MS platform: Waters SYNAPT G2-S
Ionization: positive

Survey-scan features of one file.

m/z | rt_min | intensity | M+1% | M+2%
221.1169 | 0.38 | 1.4e3 | - | -
343.5237 | 0.38 | 1.4e3 | - | -
495.1905 | 0.38 | 1.4e3 | - | -
137.9641 | 0.38 | 1.3e3 | - | -
577.1963 | 0.38 | 1.3e3 | - | -
97.9686 | 0.38 | 1.3e3 | - | -
249.1842 | 0.38 | 1.3e3 | - | -
365.5432 | 0.38 | 1.2e3 | - | -
337.1826 | 0.38 | 1.2e3 | - | -
388.1338 | 0.38 | 1.2e3 | - | -
345.2038 | 0.38 | 1.2e3 | - | -
407.1587 | 0.38 | 1.2e3 | - | -
98.9614 | 0.38 | 1.1e3 | - | -
383.2112 | 0.38 | 1.1e3 | - | -
337.1154 | 0.38 | 1.0e3 | - | -
395.0625 | 0.38 | 1.0e3 | - | -
387.1702 | 0.38 | 1.0e3 | - | -
118.9672 | 0.38 | 9.9e2 | - | -
111.9682 | 0.38 | 9.7e2 | - | -
225.1022 | 0.38 | 9.5e2 | - | -
343.1287 | 0.40 | 7.1e6 | 18 | 2
365.1103 | 0.40 | 3.7e6 | 18 | 2
301.1182 | 0.40 | 2.2e6 | 15 | 2
259.1074 | 0.40 | 1.2e6 | 13 | 1
283.1073 | 0.40 | 2.0e5 | 16 | 1
137.0595 | 0.40 | 1.1e5 | 9 | -
315.1926 | 0.40 | 9.0e4 | 18 | 2
241.0969 | 0.40 | 8.6e4 | 14 | -
239.0813 | 0.40 | 7.2e4 | 15 | -
241.0604 | 0.40 | 3.8e4 | 16 | -
299.2940 | 0.40 | 2.6e4 | 24 | 7
379.0896 | 0.40 | 1.8e4 | 21 | -
481.2116 | 0.40 | 1.7e4 | 35 | -
321.0842 | 0.40 | 1.4e4 | 18 | -
123.0551 | 0.40 | 1.4e4 | - | -
237.1020 | 0.40 | 1.4e4 | 25 | -
561.1990 | 0.40 | 1.3e4 | 38 | 11
380.2242 | 0.40 | 1.3e4 | 27 | 9
243.1123 | 0.40 | 1.3e4 | 16 | -
351.0947 | 0.40 | 1.2e4 | 21 | -
150.0548 | 0.40 | 1.2e4 | 11 | -
329.1129 | 0.40 | 1.1e4 | 23 | -
503.1933 | 0.40 | 1.1e4 | 35 | -
271.2628 | 0.40 | 1.1e4 | 22 | -
242.0809 | 0.40 | 1.0e4 | 17 | -
255.1125 | 0.40 | 9.4e3 | 18 | -
255.0762 | 0.40 | 8.9e3 | 16 | -
323.0996 | 0.40 | 8.3e3 | 20 | -
375.1696 | 0.40 | 8.0e3 | 26 | 27
277.1797 | 0.40 | 7.8e3 | 18 | -
339.0969 | 0.40 | 7.8e3 | 21 | -
391.1647 | 0.40 | 7.2e3 | 22 | -
287.1022 | 0.40 | 7.0e3 | 17 | -
421.2504 | 0.40 | 6.7e3 | 31 | 23
539.2171 | 0.40 | 6.6e3 | 38 | -
583.0332 | 0.40 | 6.5e3 | 29 | -
449.1699 | 0.40 | 6.5e3 | 34 | -
341.1126 | 0.40 | 6.5e3 | - | -
179.0696 | 0.40 | 6.1e3 | - | -
479.1954 | 0.40 | 5.8e3 | - | -
349.1369 | 0.40 | 5.8e3 | 24 | -
561.0512 | 0.40 | 5.8e3 | 29 | -
343.7457 | 0.40 | 5.4e3 | - | -
343.8467 | 0.40 | 5.2e3 | - | -
344.1069 | 0.40 | 5.1e3 | - | -
343.7029 | 0.40 | 4.9e3 | - | -
347.1825 | 0.40 | 4.7e3 | - | -
501.0299 | 0.40 | 4.6e3 | - | -
177.0883 | 0.40 | 4.6e3 | - | -
398.2346 | 0.40 | 4.4e3 | 31 | -
343.8895 | 0.40 | 4.3e3 | - | -
124.0392 | 0.40 | 4.3e3 | - | -
339.1980 | 0.40 | 4.3e3 | - | -
317.0685 | 0.40 | 4.2e3 | - | -
107.0490 | 0.40 | 4.1e3 | - | -
291.1951 | 0.40 | 4.0e3 | - | -
343.5606 | 0.40 | 4.0e3 | - | -
119.0491 | 0.40 | 3.9e3 | - | -
323.2253 | 0.40 | 3.6e3 | - | -
373.0459 | 0.40 | 3.5e3 | - | -
415.2113 | 0.40 | 3.5e3 | 33 | -
203.1063 | 0.40 | 3.4e3 | - | -
443.0524 | 0.40 | 3.3e3 | - | -
331.1876 | 0.40 | 3.2e3 | - | -
343.8146 | 0.40 | 3.2e3 | - | -
292.2011 | 0.40 | 3.1e3 | - | -
763.1524 | 0.40 | 3.1e3 | - | -
480.2011 | 0.40 | 3.1e3 | - | -
405.1808 | 0.40 | 2.9e3 | - | -
343.8045 | 0.40 | 2.9e3 | - | -
205.1222 | 0.40 | 2.9e3 | - | -
547.1832 | 0.40 | 2.8e3 | 40 | -
413.1463 | 0.40 | 2.7e3 | - | -
571.2579 | 0.40 | 2.6e3 | 42 | -
421.0391 | 0.40 | 2.6e3 | - | -
297.1234 | 0.40 | 2.6e3 | - | -
133.9268 | 0.40 | 2.6e3 | - | -
383.1078 | 0.40 | 2.6e3 | - | -
313.0268 | 0.40 | 2.5e3 | - | -
343.6680 | 0.40 | 2.5e3 | - | -
